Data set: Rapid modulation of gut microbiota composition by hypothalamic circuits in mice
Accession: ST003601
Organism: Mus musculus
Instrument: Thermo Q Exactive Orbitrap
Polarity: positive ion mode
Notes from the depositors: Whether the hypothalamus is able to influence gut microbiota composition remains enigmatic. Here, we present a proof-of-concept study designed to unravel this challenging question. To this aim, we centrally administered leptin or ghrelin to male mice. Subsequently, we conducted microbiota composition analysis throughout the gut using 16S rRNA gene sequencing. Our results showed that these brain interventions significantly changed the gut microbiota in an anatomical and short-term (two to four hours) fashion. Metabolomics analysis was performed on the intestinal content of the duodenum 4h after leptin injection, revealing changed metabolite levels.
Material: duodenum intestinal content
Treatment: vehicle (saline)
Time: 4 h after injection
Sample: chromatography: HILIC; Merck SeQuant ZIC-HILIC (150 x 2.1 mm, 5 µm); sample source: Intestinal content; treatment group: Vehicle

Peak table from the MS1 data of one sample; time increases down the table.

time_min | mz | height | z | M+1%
27.28 | 90.0885 | 4.0e4 | - | -
27.33 | 84.0574 | 5.6e5 | - | -
27.33 | 102.0914 | 4.5e5 | - | -
27.33 | 60.0447 | 3.3e5 | - | -
27.33 | 96.0575 | 6.6e4 | - | -
27.39 | 105.9535 | 3.5e4 | - | -
27.44 | 123.0553 | 6.6e5 | - | -
27.49 | 114.0624 | 1.2e5 | - | -
27.60 | 95.0637 | 4.4e4 | - | -
27.66 | 137.0459 | 1.3e6 | - | -
27.66 | 83.0803 | 2.3e5 | - | -
27.66 | 83.0692 | 6.5e4 | - | -
27.71 | 72.0809 | 4.2e5 | - | -
27.76 | 74.0965 | 8.3e5 | - | -
27.76 | 84.0443 | 6.8e4 | - | -
27.87 | 105.1104 | 3.6e4 | - | -
27.92 | 107.9669 | 1.1e6 | - | -
27.92 | 102.0914 | 6.3e5 | - | -
27.92 | 62.0603 | 4.8e5 | - | -
27.92 | 83.0805 | 2.8e5 | - | -
27.92 | 184.1082 | 3.9e4 | - | -
27.92 | 114.0997 | 3.8e4 | - | -
27.92 | 180.0880 | 3.5e4 | - | -
27.98 | 104.0706 | 9.6e5 | - | -
27.98 | 74.0965 | 8.7e5 | - | -
27.98 | 84.0574 | 8.0e5 | - | -
27.98 | 136.0619 | 7.3e5 | - | -
27.98 | 76.0394 | 6.6e5 | - | -
27.98 | 61.0399 | 4.7e5 | - | -
27.98 | 83.0795 | 1.0e5 | - | -
27.98 | 81.0254 | 6.2e4 | - | -
28.03 | 137.0459 | 1.2e6 | - | -
28.03 | 67.0418 | 4.3e5 | - | -
28.03 | 114.0623 | 1.6e5 | - | -
28.03 | 230.9149 | 1.6e5 | - | -
28.03 | 186.1237 | 4.0e4 | - | -
28.03 | 538.5191 | 3.5e4 | - | -
28.08 | 66.0340 | 2.4e5 | - | -
28.08 | 114.0626 | 1.3e5 | - | -
28.08 | 186.9301 | 1.0e5 | - | -
28.14 | 81.0642 | 6.4e4 | - | -
28.25 | 94.0526 | 5.7e5 | - | -
28.25 | 88.0393 | 5.7e5 | - | -
28.25 | 83.0403 | 3.1e5 | - | -
28.25 | 84.0443 | 8.8e4 | - | -
28.25 | 227.9564 | 6.6e4 | - | -
28.30 | 123.0553 | 8.6e5 | - | -
28.35 | 102.0914 | 7.9e5 | - | -
28.35 | 114.0706 | 1.1e5 | - | -
28.35 | 225.9595 | 1.1e5 | - | -
28.35 | 232.9117 | 1.1e5 | - | -
28.35 | 171.0764 | 5.7e4 | - | -
28.35 | 158.1540 | 3.7e4 | - | -
28.35 | 400.2956 | 3.4e4 | - | -
28.40 | 74.0965 | 8.5e5 | - | -
28.40 | 61.0399 | 5.0e5 | - | -
28.40 | 82.0528 | 7.9e4 | - | -
28.40 | 96.0575 | 7.3e4 | - | -
28.40 | 158.0812 | 4.5e4 | - | -
28.40 | 189.8884 | 4.2e4 | - | -
28.40 | 80.0326 | 3.7e4 | - | -
28.46 | 110.0201 | 1.7e5 | - | -
28.46 | 149.0711 | 3.5e4 | - | -
28.51 | 84.0443 | 1.1e5 | - | -
28.51 | 110.0601 | 4.8e4 | - | -
28.51 | 90.0884 | 3.7e4 | - | -
28.56 | 105.0425 | 1.4e6 | - | -
28.56 | 137.0458 | 1.2e6 | - | -
28.56 | 115.0696 | 8.8e5 | - | -
28.56 | 76.0394 | 6.5e5 | - | -
28.56 | 108.0682 | 6.1e5 | - | -
28.56 | 72.0809 | 6.0e5 | - | -
28.56 | 67.0418 | 4.3e5 | - | -
28.56 | 62.0603 | 4.0e5 | - | -
28.56 | 114.0628 | 1.4e5 | - | -
28.56 | 81.0481 | 1.2e5 | - | -
28.56 | 141.0482 | 4.0e4 | - | -
28.56 | 83.0458 | 3.8e4 | - | -
28.56 | 214.1186 | 3.6e4 | - | -
28.56 | 150.0915 | 3.5e4 | - | -
28.72 | 441.3402 | 3.5e4 | - | -
28.78 | 83.0807 | 3.2e5 | - | -
28.78 | 114.0995 | 3.7e4 | - | -
28.83 | 137.0459 | 1.1e6 | - | -
28.83 | 61.0399 | 5.3e5 | - | -
28.83 | 184.9331 | 1.4e5 | - | -
28.83 | 198.9069 | 6.2e4 | - | -
28.89 | 83.0411 | 2.4e5 | - | -
28.89 | 167.0564 | 3.9e4 | - | -
28.94 | 84.0574 | 9.5e5 | - | -
28.94 | 84.0443 | 1.3e5 | - | -
28.94 | 83.0754 | 4.0e4 | - | -
28.94 | 780.5509 | 3.4e4 | - | -
28.99 | 83.0806 | 3.8e5 | - | -
28.99 | 83.0702 | 6.1e4 | - | -
29.05 | 72.0809 | 6.2e5 | - | -
29.05 | 113.0345 | 6.6e4 | - | -
29.10 | 96.0637 | 4.9e5 | - | -
29.10 | 108.0576 | 1.4e5 | - | -
29.10 | 208.1194 | 6.1e4 | - | -
